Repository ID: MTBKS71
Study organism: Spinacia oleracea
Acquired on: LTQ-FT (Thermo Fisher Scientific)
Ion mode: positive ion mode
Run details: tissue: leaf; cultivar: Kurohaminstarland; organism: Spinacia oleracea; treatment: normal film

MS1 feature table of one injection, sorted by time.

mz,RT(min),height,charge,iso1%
406.135,17.66,1.1e4,-,-
707.152,17.66,7.9e3,-,-
550.178,17.69,2.0e4,-,-
503.214,17.69,1.4e4,-,-
339.093,17.69,1.2e4,-,-
369.166,17.72,1.2e4,-,-
236.184,17.75,1.7e4,-,-
381.036,17.75,8.2e3,-,-
386.202,17.78,8.1e3,-,-
541.282,17.82,1.1e4,-,-
790.395,17.85,1.2e4,-,-
931.416,17.85,8.5e3,3,115
774.244,17.88,2.3e4,-,-
707.593,17.88,2.2e4,2,69
707.844,17.88,1.6e4,-,-
473.202,17.88,1.4e4,-,-
460.712,17.88,8.3e3,-,-
309.998,17.88,8.0e3,-,-
824.287,17.88,7.9e3,-,-
540.948,17.91,2.8e4,-,-
425.272,17.91,1.0e4,-,-
550.178,17.94,2.7e4,1,21
533.151,17.94,2.5e4,-,-
339.093,17.94,1.3e4,-,-
1095.077,17.94,9.9e3,-,-
1095.278,17.97,1.4e4,-,-
1095.675,17.97,1.3e4,-,-
1095.477,18.00,1.9e4,-,-
691.061,18.00,1.6e4,-,-
658.737,18.00,1.2e4,-,-
1135.324,18.03,1.9e4,1,46
691.076,18.03,1.8e4,-,-
614.291,18.03,1.6e4,-,-
791.296,18.03,1.6e4,2,70
786.250,18.03,1.3e4,-,-
791.045,18.03,8.2e3,-,-
1117.312,18.03,7.8e3,-,-
791.544,18.06,1.7e4,-,-
789.787,18.06,1.1e4,-,-
1105.674,18.06,9.8e3,-,-
